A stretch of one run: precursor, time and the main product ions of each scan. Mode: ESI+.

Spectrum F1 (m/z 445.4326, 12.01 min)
443.432 / 1000
443.375 / 539
429.377 / 480
389.980 / 441
389.378 / 627
387.356 / 480
385.239 / 412
375.406 / 480
357.277 / 500
349.218 / 412
343.289 / 431
341.256 / 441
335.351 / 441
333.266 / 431
317.234 / 480
311.170 / 539
305.243 / 529
251.187 / 686
235.175 / 784
219.178 / 598
205.167 / 500
179.017 / 421
165.159 / 480
165.090 / 510
163.103 / 421
109.086 / 441
107.989 / 873
106.969 / 412

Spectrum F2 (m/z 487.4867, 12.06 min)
487.494 / 1000
485.489 / 295
485.340 / 288
484.415 / 216
469.376 / 158
455.856 / 169
447.464 / 162
430.402 / 248
429.366 / 241
401.406 / 158
374.297 / 158
333.279 / 173
321.312 / 166
297.189 / 183
275.224 / 162
259.214 / 162
248.178 / 158
226.998 / 166
223.170 / 173
220.141 / 158
219.062 / 183
217.128 / 169
216.963 / 169
215.202 / 155
148.141 / 191
137.111 / 191
123.063 / 327
115.095 / 162

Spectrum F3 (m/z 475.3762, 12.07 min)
473.478 / 520
473.455 / 1000
473.374 / 325
472.577 / 238
457.341 / 228
429.351 / 335
426.387 / 228
421.330 / 228
419.327 / 272
413.454 / 388
405.322 / 223
387.299 / 243
375.365 / 291
358.276 / 238
335.239 / 233
318.272 / 238
307.207 / 243
245.155 / 219
237.257 / 228
224.140 / 223
207.178 / 228
205.121 / 219
193.118 / 238
191.830 / 219
179.135 / 219
139.038 / 238
116.073 / 325
111.027 / 272

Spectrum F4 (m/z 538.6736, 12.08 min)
536.683 / 1000
535.464 / 342
495.367 / 408
485.345 / 287
482.731 / 329
413.316 / 274
412.321 / 305
402.354 / 354
333.274 / 268
317.232 / 287
310.196 / 287
307.212 / 323
293.252 / 274
292.213 / 262
284.353 / 281
282.344 / 299
267.111 / 262
257.316 / 396
255.175 / 287
253.141 / 299
227.172 / 311
212.129 / 342
195.144 / 317
151.177 / 262
137.089 / 323
130.015 / 408
125.151 / 311
123.102 / 530

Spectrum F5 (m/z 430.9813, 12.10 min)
429.412 / 466
429.383 / 1000
401.364 / 220
371.253 / 241
363.239 / 257
361.269 / 278
359.312 / 236
355.241 / 267
331.245 / 262
303.244 / 236
297.157 / 230
283.313 / 225
275.221 / 356
257.176 / 220
233.160 / 236
226.990 / 581
226.162 / 241
205.151 / 215
181.138 / 215
179.131 / 220
177.115 / 241
159.934 / 215
158.993 / 984
113.083 / 241
111.098 / 241
107.107 / 230
97.127 / 246
90.994 / 309

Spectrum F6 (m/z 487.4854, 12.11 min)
485.492 / 1000
485.398 / 429
485.332 / 572
484.439 / 413
473.485 / 341
445.412 / 381
441.340 / 413
435.348 / 349
429.406 / 572
428.403 / 405
419.397 / 373
412.155 / 445
401.378 / 1000
359.320 / 452
356.285 / 468
336.278 / 389
331.213 / 349
317.257 / 349
289.193 / 365
287.206 / 381
247.172 / 341
237.257 / 508
235.179 / 429
226.995 / 389
218.117 / 445
216.967 / 429
125.132 / 349
107.104 / 595

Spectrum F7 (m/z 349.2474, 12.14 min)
349.243 / 1000
347.312 / 394
347.264 / 653
347.203 / 299
332.239 / 339
331.238 / 220
293.229 / 441
291.231 / 307
290.261 / 299
290.213 / 244
290.183 / 268
289.193 / 543
288.209 / 291
261.195 / 409
248.141 / 252
235.176 / 386
233.158 / 291
231.883 / 386
193.116 / 409
169.075 / 299
147.020 / 370
146.112 / 339
146.045 / 307
137.080 / 283
133.121 / 370
111.098 / 346
109.101 / 449
83.893 / 331

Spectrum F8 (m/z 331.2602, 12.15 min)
329.272 / 383
329.246 / 566
314.346 / 566
291.275 / 733
288.270 / 500
275.221 / 400
272.280 / 716
263.138 / 616
253.269 / 650
252.813 / 566
234.125 / 483
232.241 / 316
230.146 / 417
218.232 / 633
218.197 / 683
215.164 / 833
209.918 / 783
197.127 / 500
175.114 / 1000
173.084 / 716
167.131 / 566
145.004 / 667
123.137 / 667
121.120 / 816
115.096 / 583
106.082 / 383

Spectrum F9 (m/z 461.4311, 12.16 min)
461.437 / 1000
459.499 / 394
459.428 / 615
459.382 / 452
459.292 / 394
458.230 / 312
443.430 / 294
408.695 / 222
403.387 / 299
400.244 / 217
394.372 / 231
389.311 / 312
378.418 / 240
373.404 / 375
373.285 / 357
359.343 / 290
319.698 / 235
301.193 / 222
235.168 / 276
224.209 / 253
191.066 / 213
191.035 / 226
189.120 / 235
178.103 / 208
149.154 / 208
147.029 / 240
133.006 / 213
104.127 / 222

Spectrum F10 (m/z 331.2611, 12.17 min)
329.250 / 782
329.222 / 455
307.117 / 564
303.316 / 436
301.216 / 618
288.242 / 618
276.234 / 509
273.222 / 654
261.168 / 509
258.192 / 746
252.799 / 527
229.138 / 618
218.228 / 691
214.154 / 564
183.077 / 1000
164.105 / 673
162.155 / 654
149.121 / 564
129.109 / 691
123.096 / 837
123.059 / 600
121.984 / 600
119.090 / 618
95.098 / 309
46.994 / 800

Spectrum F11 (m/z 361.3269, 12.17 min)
321.189 / 275
314.221 / 295
305.255 / 295
303.202 / 289
291.203 / 268
289.297 / 255
276.204 / 302
226.988 / 490
207.146 / 342
197.163 / 349
195.089 / 470
181.020 / 336
180.180 / 302
179.173 / 302
172.102 / 309
159.996 / 295
159.068 / 342
158.991 / 1000
151.136 / 302
149.136 / 295
125.114 / 248
124.102 / 309
123.100 / 302
119.104 / 295
109.090 / 289
97.116 / 268
93.086 / 295
90.995 / 275

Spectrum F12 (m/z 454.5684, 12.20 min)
452.553 / 1000
452.351 / 365
436.516 / 310
411.036 / 317
399.298 / 381
387.357 / 381
386.236 / 333
372.221 / 341
351.270 / 365
348.039 / 357
309.211 / 373
291.178 / 325
283.127 / 373
279.199 / 349
267.156 / 452
261.187 / 333
258.315 / 548
256.301 / 310
252.909 / 373
239.145 / 357
230.286 / 603
225.217 / 357
198.248 / 389
182.020 / 325
181.143 / 373
131.027 / 302
122.127 / 428
101.075 / 310

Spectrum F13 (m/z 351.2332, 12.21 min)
351.237 / 293
349.235 / 1000
348.381 / 248
332.218 / 293
307.189 / 156
305.211 / 376
295.220 / 339
293.291 / 257
293.197 / 367
291.199 / 211
281.178 / 312
263.156 / 358
263.101 / 395
259.212 / 449
249.185 / 395
244.155 / 239
226.156 / 284
205.114 / 275
185.146 / 312
182.144 / 275
181.111 / 376
153.115 / 404
145.004 / 367
123.095 / 413
123.059 / 560
113.076 / 312
109.080 / 376
90.990 / 321

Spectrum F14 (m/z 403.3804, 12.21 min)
401.365 / 670
360.393 / 410
359.310 / 348
343.274 / 375
343.241 / 536
341.196 / 375
331.317 / 393
321.217 / 446
317.195 / 446
313.251 / 384
298.368 / 357
293.254 / 348
283.306 / 1000
274.213 / 455
273.208 / 348
267.159 / 393
265.201 / 393
265.159 / 375
255.200 / 339
251.162 / 339
247.171 / 402
231.146 / 348
205.154 / 366
204.109 / 428
181.114 / 402
123.139 / 410
123.057 / 428
105.011 / 339

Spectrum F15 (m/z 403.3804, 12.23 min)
403.377 / 1000
401.377 / 398
401.325 / 190
401.243 / 160
400.340 / 160
387.212 / 178
347.267 / 145
343.254 / 208
333.388 / 208
332.233 / 182
331.247 / 149
329.250 / 149
316.182 / 149
292.198 / 167
279.166 / 167
266.158 / 156
264.106 / 164
251.231 / 171
235.258 / 182
219.135 / 152
203.175 / 178
187.061 / 141
175.095 / 141
149.151 / 152
134.054 / 145
125.066 / 164
123.057 / 167
96.072 / 212

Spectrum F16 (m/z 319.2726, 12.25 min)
317.279 / 783
275.205 / 600
261.183 / 400
261.148 / 867
245.166 / 517
212.265 / 767
207.120 / 150
191.097 / 634
181.108 / 400
161.156 / 517
134.077 / 634
133.010 / 1000

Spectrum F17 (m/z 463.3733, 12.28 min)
461.441 / 1000
461.407 / 457
461.366 / 536
461.307 / 614
460.508 / 362
415.321 / 386
405.338 / 354
403.322 / 370
403.285 / 346
401.356 / 346
373.415 / 536
351.239 / 449
312.373 / 339
309.224 / 386
295.171 / 394
260.944 / 362
251.171 / 528
235.164 / 630
221.151 / 709
213.111 / 441
208.145 / 378
201.166 / 370
188.032 / 354
183.089 / 417
137.154 / 346
135.138 / 331
124.111 / 362
123.061 / 441

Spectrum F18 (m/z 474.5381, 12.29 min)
472.569 / 1000
472.407 / 519
472.363 / 567
472.334 / 836
459.444 / 462
441.339 / 452
438.371 / 519
415.238 / 442
414.204 / 481
407.291 / 423
404.361 / 673
389.378 / 433
389.304 / 481
386.336 / 471
372.937 / 606
293.199 / 433
263.143 / 490
245.892 / 471
242.124 / 500
223.159 / 500
207.096 / 538
205.084 / 471
181.155 / 423
173.141 / 452
172.151 / 788
153.081 / 490
135.027 / 1000
116.075 / 442

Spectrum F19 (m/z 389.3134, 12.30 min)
387.308 / 1000
345.308 / 392
331.256 / 529
329.280 / 372
321.201 / 441
319.210 / 559
297.231 / 402
287.211 / 412
275.225 / 402
261.194 / 422
251.173 / 412
249.938 / 549
249.231 / 470
249.162 / 529
237.191 / 510
237.157 / 412
235.166 / 402
212.156 / 529
206.132 / 372
202.878 / 431
197.150 / 422
189.019 / 588
177.124 / 461
171.138 / 372
156.078 / 392
123.064 / 637
107.107 / 539
99.075 / 363

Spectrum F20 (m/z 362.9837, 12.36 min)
361.339 / 1000
361.300 / 506
361.272 / 222
361.233 / 200
360.323 / 123
344.377 / 69
320.319 / 73
305.300 / 63
303.211 / 77
302.311 / 70
293.224 / 63
287.214 / 65
275.247 / 67
264.251 / 64
261.200 / 91
258.193 / 74
248.226 / 63
238.781 / 64
233.152 / 65
226.995 / 300
209.114 / 74
208.148 / 63
204.159 / 72
193.127 / 113
158.994 / 554
123.107 / 65
113.082 / 72
91.010 / 65

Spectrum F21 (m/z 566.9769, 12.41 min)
565.469 / 72
565.452 / 104
565.392 / 80
565.358 / 59
564.688 / 46
564.468 / 156
563.472 / 92
521.691 / 64
520.672 / 56
439.294 / 50
395.253 / 46
394.238 / 45
360.793 / 59
323.224 / 41
317.251 / 63
313.232 / 70
284.338 / 78
263.281 / 49
255.196 / 49
229.000 / 75
226.989 / 1000
219.131 / 48
183.133 / 42
175.067 / 52
161.036 / 45
158.989 / 464
125.036 / 41
108.073 / 51

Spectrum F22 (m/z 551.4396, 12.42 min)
551.447 / 1000
549.514 / 168
549.456 / 218
548.948 / 191
534.648 / 231
506.653 / 188
489.557 / 152
487.371 / 205
409.294 / 152
348.313 / 152
327.363 / 211
311.370 / 155
296.346 / 175
295.172 / 191
291.249 / 162
289.106 / 172
271.103 / 158
266.326 / 158
255.323 / 248
253.092 / 149
247.208 / 175
237.151 / 182
227.284 / 165
226.983 / 158
199.128 / 165
177.191 / 152
164.107 / 155
137.117 / 158

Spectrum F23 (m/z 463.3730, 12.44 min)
461.418 / 1000
461.389 / 948
461.347 / 867
461.268 / 295
444.447 / 318
401.352 / 399
401.236 / 260
377.365 / 295
377.258 / 341
373.318 / 260
366.315 / 272
351.176 / 272
338.282 / 277
333.195 / 306
331.196 / 283
317.205 / 283
307.189 / 254
295.186 / 266
261.149 / 306
251.158 / 277
251.128 / 289
249.141 / 254
248.720 / 266
193.071 / 266
191.159 / 272
155.093 / 272
133.003 / 260
122.942 / 266

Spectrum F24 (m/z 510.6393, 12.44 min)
508.396 / 862
507.398 / 1000
507.341 / 232
496.822 / 236
471.445 / 207
466.806 / 286
381.249 / 212
365.257 / 256
361.285 / 232
335.231 / 320
308.268 / 217
296.369 / 350
282.352 / 350
280.161 / 335
279.153 / 251
271.327 / 251
254.317 / 788
252.296 / 360
227.286 / 207
226.285 / 227
219.127 / 222
217.040 / 202
198.244 / 207
172.143 / 212
169.109 / 217
129.108 / 207
123.054 / 212
109.115 / 256

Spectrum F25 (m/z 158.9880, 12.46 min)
146.101 / 1000
145.108 / 339
144.096 / 347
142.086 / 280
136.005 / 407

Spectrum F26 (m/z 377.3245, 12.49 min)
375.346 / 584
375.310 / 1000
375.184 / 242
374.174 / 248
359.385 / 230
359.286 / 248
358.253 / 242
323.196 / 242
320.250 / 317
318.262 / 323
318.223 / 224
317.215 / 267
307.199 / 292
303.218 / 248
267.992 / 217
257.203 / 230
251.151 / 267
231.142 / 280
219.137 / 280
209.147 / 236
208.137 / 255
207.179 / 217
205.116 / 248
190.168 / 286
170.988 / 280
153.114 / 224
124.100 / 224
121.123 / 242

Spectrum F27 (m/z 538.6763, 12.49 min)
538.678 / 1000
536.674 / 434
536.421 / 305
520.674 / 355
495.336 / 335
461.319 / 256
423.379 / 266
405.243 / 236
374.294 / 232
365.208 / 222
349.235 / 232
308.236 / 222
297.217 / 246
296.339 / 241
284.342 / 271
271.211 / 236
267.165 / 261
266.176 / 217
256.312 / 310
245.156 / 222
243.163 / 212
241.118 / 217
200.985 / 241
169.075 / 305
151.062 / 251
139.096 / 217
138.072 / 227
137.080 / 212

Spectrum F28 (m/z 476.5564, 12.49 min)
476.563 / 1000
474.527 / 169
474.488 / 279
474.380 / 105
473.426 / 167
461.355 / 155
457.403 / 107
439.799 / 124
417.371 / 100
415.428 / 167
405.390 / 109
405.338 / 119
389.350 / 255
371.998 / 126
365.226 / 112
348.284 / 100
331.355 / 119
306.241 / 105
303.204 / 114
295.959 / 119
277.113 / 112
249.218 / 157
249.147 / 152
241.263 / 102
233.159 / 105
181.075 / 112
163.133 / 107
158.994 / 114

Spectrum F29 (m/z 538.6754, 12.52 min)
536.688 / 1000
536.438 / 700
535.464 / 573
535.432 / 395
496.361 / 363
495.368 / 344
478.159 / 299
473.418 / 331
472.310 / 312
453.455 / 318
449.386 / 369
405.239 / 350
403.434 / 554
356.290 / 299
309.233 / 369
291.285 / 293
284.350 / 414
277.232 / 484
268.307 / 306
266.065 / 338
242.299 / 325
226.992 / 803
215.166 / 287
209.122 / 299
200.996 / 338
135.027 / 299
125.042 / 299
84.015 / 318

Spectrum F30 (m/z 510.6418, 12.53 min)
508.681 / 1000
508.434 / 190
508.375 / 80
507.477 / 74
507.430 / 193
507.390 / 93
478.337 / 74
472.257 / 80
471.440 / 77
465.666 / 103
459.856 / 103
447.392 / 77
375.211 / 85
372.231 / 108
292.176 / 90
290.233 / 78
284.348 / 136
277.234 / 91
262.999 / 78
228.003 / 70
223.098 / 74
219.161 / 72
203.067 / 85
195.132 / 78
173.051 / 70
158.997 / 74
137.082 / 78
121.129 / 98

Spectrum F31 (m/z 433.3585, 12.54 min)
431.435 / 572
431.395 / 568
431.339 / 481
431.103 / 193
377.335 / 214
375.319 / 403
373.391 / 185
371.370 / 189
364.254 / 189
347.294 / 230
315.215 / 202
315.180 / 210
303.321 / 222
301.193 / 185
299.092 / 185
296.249 / 214
295.290 / 218
280.866 / 210
235.156 / 210
205.157 / 181
203.140 / 185
179.099 / 214
177.006 / 206
158.993 / 1000
149.091 / 235
137.082 / 185
123.067 / 235
90.993 / 193

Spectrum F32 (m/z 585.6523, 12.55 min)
584.005 / 396
583.655 / 553
583.573 / 724
583.507 / 746
582.997 / 373
582.506 / 403
545.692 / 418
521.427 / 411
520.279 / 373
430.991 / 358
387.270 / 411
373.274 / 388
363.289 / 381
341.199 / 366
295.061 / 351
289.233 / 343
283.162 / 381
271.111 / 403
267.171 / 358
253.201 / 388
243.059 / 373
226.996 / 1000
209.116 / 553
174.976 / 426
163.109 / 351
158.995 / 351
137.084 / 388
115.100 / 448

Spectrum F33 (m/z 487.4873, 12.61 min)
485.482 / 548
485.444 / 1000
485.382 / 619
484.369 / 327
471.425 / 470
471.362 / 280
443.428 / 262
431.282 / 292
427.453 / 286
427.364 / 262
413.314 / 292
403.431 / 417
401.423 / 262
361.378 / 256
319.365 / 274
289.195 / 286
285.158 / 298
279.256 / 292
275.175 / 268
223.178 / 321
217.162 / 292
216.961 / 446
207.137 / 262
203.222 / 298
191.105 / 375
158.993 / 643
125.131 / 250
123.060 / 339

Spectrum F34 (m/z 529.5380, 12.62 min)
527.539 / 700
527.518 / 628
527.498 / 891
527.440 / 564
527.403 / 618
488.526 / 418
471.454 / 391
445.296 / 418
443.487 / 491
441.423 / 400
404.351 / 382
375.394 / 382
360.709 / 527
333.349 / 427
329.310 / 400
295.238 / 400
271.169 / 464
259.209 / 391
247.134 / 473
238.158 / 455
203.214 / 455
200.993 / 382
192.061 / 527
181.089 / 536
173.163 / 427
165.113 / 409
158.990 / 1000
124.107 / 427

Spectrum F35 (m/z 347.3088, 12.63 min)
347.314 / 384
345.245 / 1000
333.237 / 479
331.237 / 644
320.239 / 589
303.179 / 493
293.218 / 548
291.163 / 397
290.220 / 384
289.274 / 452
279.174 / 589
277.225 / 425
275.187 / 685
263.170 / 466
247.138 / 589
245.193 / 479
235.137 / 534
233.109 / 370
229.145 / 507
221.154 / 616
221.073 / 425
219.168 / 384
205.155 / 425
189.013 / 411
170.158 / 438
165.084 / 548
144.954 / 630
134.119 / 808

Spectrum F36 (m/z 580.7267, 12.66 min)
578.722 / 550
578.682 / 543
578.441 / 483
577.482 / 745
562.676 / 362
539.520 / 315
519.424 / 342
511.457 / 329
442.337 / 356
435.884 / 302
430.445 / 309
418.459 / 322
395.263 / 376
363.233 / 335
310.364 / 477
309.296 / 302
263.183 / 416
258.191 / 302
256.308 / 376
242.966 / 456
238.994 / 329
226.988 / 1000
219.172 / 315
203.140 / 302
176.094 / 383
175.977 / 537
133.009 / 369
129.978 / 376

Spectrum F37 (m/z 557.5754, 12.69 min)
555.600 / 652
555.566 / 798
555.534 / 652
555.463 / 899
555.385 / 663
554.464 / 730
541.537 / 596
525.448 / 933
520.418 / 663
517.036 / 506
501.401 / 596
499.482 / 663
489.409 / 921
429.348 / 506
419.396 / 506
347.215 / 528
345.704 / 517
345.271 / 539
315.213 / 506
313.216 / 562
287.181 / 539
226.990 / 1000
216.960 / 573
200.991 / 551
195.096 / 562
164.141 / 697
158.989 / 539
123.100 / 539

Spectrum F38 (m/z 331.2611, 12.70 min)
329.264 / 412
321.862 / 647
293.219 / 706
285.214 / 647
275.167 / 706
274.212 / 137
273.193 / 627
273.151 / 784
271.240 / 255
271.178 / 666
269.218 / 627
246.264 / 608
241.007 / 1000
207.913 / 961
193.118 / 706
180.125 / 745
151.137 / 647
130.007 / 627
129.030 / 784
121.120 / 431
96.959 / 569
91.072 / 843

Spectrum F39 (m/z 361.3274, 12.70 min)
361.333 / 752
359.317 / 365
359.270 / 359
346.303 / 221
336.878 / 324
317.262 / 262
313.247 / 221
305.266 / 214
303.253 / 345
302.248 / 234
302.203 / 324
301.217 / 331
291.167 / 221
266.241 / 276
265.054 / 255
247.139 / 248
227.990 / 255
226.993 / 303
225.105 / 248
205.076 / 234
202.159 / 283
197.155 / 303
193.124 / 262
179.018 / 283
158.990 / 1000
142.095 / 221
97.079 / 317
90.993 / 586

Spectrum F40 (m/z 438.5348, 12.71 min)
387.420 / 439
383.293 / 472
380.303 / 505
333.315 / 428
287.140 / 472
277.233 / 527
235.167 / 494
233.268 / 472
232.947 / 505
207.162 / 505
199.111 / 461
191.090 / 549
188.229 / 527
186.218 / 868
183.101 / 549
181.080 / 428
169.111 / 439
165.192 / 571
165.156 / 494
158.994 / 527
133.017 / 561
125.124 / 439
123.069 / 561
122.059 / 472
115.092 / 450
109.123 / 1000
107.079 / 539
95.064 / 439

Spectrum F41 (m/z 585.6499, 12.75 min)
583.650 / 1000
583.564 / 377
583.545 / 389
583.527 / 611
582.369 / 333
537.375 / 321
517.623 / 358
517.478 / 302
503.421 / 290
499.549 / 401
475.387 / 290
449.396 / 321
448.384 / 407
434.350 / 327
377.360 / 413
373.297 / 333
367.278 / 321
349.256 / 352
333.349 / 290
299.770 / 284
242.975 / 512
226.991 / 549
191.116 / 308
159.137 / 284
158.990 / 333
157.205 / 315
114.150 / 315
53.929 / 290

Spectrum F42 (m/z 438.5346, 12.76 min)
436.347 / 449
435.318 / 240
420.287 / 329
419.398 / 234
401.304 / 335
378.246 / 297
377.333 / 291
375.298 / 240
371.229 / 234
337.293 / 247
335.248 / 462
334.287 / 234
303.188 / 247
275.213 / 475
264.187 / 260
263.172 / 260
251.238 / 304
241.184 / 361
236.181 / 279
233.162 / 310
223.166 / 291
223.130 / 285
187.223 / 342
186.218 / 1000
179.030 / 260
169.078 / 253
164.957 / 240
123.060 / 272

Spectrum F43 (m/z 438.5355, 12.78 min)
436.326 / 279
436.287 / 379
435.336 / 279
419.338 / 300
373.228 / 650
371.227 / 314
331.220 / 336
309.245 / 279
305.213 / 286
305.147 / 293
260.208 / 364
253.182 / 271
251.169 / 300
237.157 / 293
225.148 / 279
208.130 / 300
200.241 / 300
193.123 / 293
186.219 / 1000
177.152 / 286
175.161 / 307
164.945 / 343
164.141 / 557
163.140 / 300
147.004 / 279
127.135 / 279
113.081 / 350
107.996 / 364

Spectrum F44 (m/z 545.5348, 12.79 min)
543.600 / 1000
543.543 / 924
543.506 / 619
542.508 / 593
526.527 / 398
510.368 / 500
485.468 / 517
481.348 / 551
468.393 / 398
457.412 / 398
417.384 / 415
401.380 / 407
387.391 / 415
365.245 / 432
347.207 / 543
345.262 / 449
319.278 / 585
292.281 / 415
291.292 / 407
253.211 / 424
247.172 / 407
234.164 / 398
226.096 / 390
217.116 / 390
195.103 / 390
179.104 / 704
123.114 / 390
109.120 / 441

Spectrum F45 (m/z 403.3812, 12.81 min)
401.373 / 920
401.348 / 827
401.310 / 1000
401.259 / 907
343.213 / 547
341.309 / 667
335.250 / 587
331.270 / 773
319.317 / 587
319.275 / 600
317.256 / 547
317.247 / 600
291.178 / 707
285.203 / 773
285.166 / 614
280.216 / 587
267.169 / 627
261.196 / 574
255.211 / 787
233.158 / 574
223.137 / 614
217.175 / 574
181.111 / 574
163.105 / 560
161.017 / 707
133.011 / 720
123.063 / 640
77.096 / 587

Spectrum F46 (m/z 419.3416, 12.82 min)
417.447 / 547
417.409 / 872
417.338 / 1000
403.405 / 393
375.315 / 410
373.393 / 376
371.250 / 436
363.361 / 368
359.366 / 393
358.378 / 393
333.273 / 453
332.370 / 393
331.337 / 427
323.217 / 368
319.211 / 402
287.149 / 393
277.229 / 504
263.163 / 368
221.155 / 427
219.148 / 368
217.084 / 393
207.172 / 624
203.088 / 402
195.095 / 368
183.132 / 368
173.165 / 376
155.100 / 376
127.062 / 402

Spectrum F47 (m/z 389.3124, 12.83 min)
387.301 / 1000
333.332 / 682
333.268 / 385
333.214 / 432
331.254 / 365
329.210 / 375
319.243 / 365
294.187 / 423
292.200 / 490
289.160 / 432
287.189 / 423
261.189 / 423
259.176 / 442
255.062 / 414
249.221 / 385
247.054 / 375
245.112 / 385
233.125 / 558
221.159 / 452
219.180 / 414
209.125 / 404
193.120 / 365
186.083 / 538
168.142 / 432
138.116 / 432
133.981 / 423
121.120 / 414
109.117 / 404

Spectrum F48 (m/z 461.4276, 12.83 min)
459.494 / 223
459.478 / 258
459.426 / 1000
459.281 / 223
443.425 / 200
413.433 / 200
403.391 / 188
403.351 / 381
403.281 / 261
399.430 / 246
395.275 / 196
389.319 / 200
365.211 / 181
361.323 / 185
345.293 / 227
337.218 / 200
317.240 / 196
280.206 / 200
263.174 / 215
262.290 / 181
261.118 / 258
252.183 / 192
249.205 / 196
237.144 / 289
207.081 / 185
198.196 / 219
191.101 / 188
123.062 / 181

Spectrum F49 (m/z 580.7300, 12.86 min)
578.497 / 536
578.463 / 424
577.555 / 400
577.465 / 888
562.701 / 616
534.710 / 504
525.397 / 376
522.699 / 576
493.237 / 536
492.650 / 936
490.372 / 432
391.365 / 392
377.375 / 384
294.332 / 384
291.284 / 400
284.352 / 608
275.107 / 432
266.190 / 432
242.968 / 1000
235.142 / 384
226.992 / 912
175.072 / 496
174.972 / 392
158.993 / 528
151.178 / 472
137.161 / 392
113.154 / 400
106.970 / 608

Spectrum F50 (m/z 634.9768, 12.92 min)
632.594 / 44
632.551 / 60
520.865 / 44
491.531 / 41
431.046 / 49
391.286 / 45
363.032 / 46
362.990 / 89
361.257 / 60
335.362 / 43
323.162 / 44
321.254 / 47
295.020 / 41
294.989 / 64
291.166 / 41
267.293 / 44
249.220 / 43
227.993 / 123
226.991 / 1000
220.933 / 58
191.131 / 43
181.117 / 42
166.124 / 43
158.990 / 251
151.172 / 43
137.153 / 47
123.061 / 43
120.114 / 42

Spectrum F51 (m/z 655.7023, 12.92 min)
655.711 / 1000
653.697 / 196
653.509 / 121
585.658 / 108
581.678 / 99
555.620 / 78
544.667 / 81
525.797 / 76
479.270 / 74
439.230 / 84
431.389 / 86
385.410 / 74
361.265 / 91
333.276 / 88
321.293 / 96
317.267 / 74
313.150 / 116
307.163 / 84
295.157 / 83
293.222 / 108
283.289 / 74
268.851 / 84
266.207 / 83
245.953 / 79
241.179 / 88
226.992 / 194
193.109 / 83
170.116 / 78

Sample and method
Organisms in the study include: Acropora, Porites
Instrument: maXis
This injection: transect sample: A; material: coral or algae tissue disc; setting: Malden island; extract: 70% methanol; method: maXis qTOF positive mode
Study: Southern Line Islands Coral Interactions metabolome
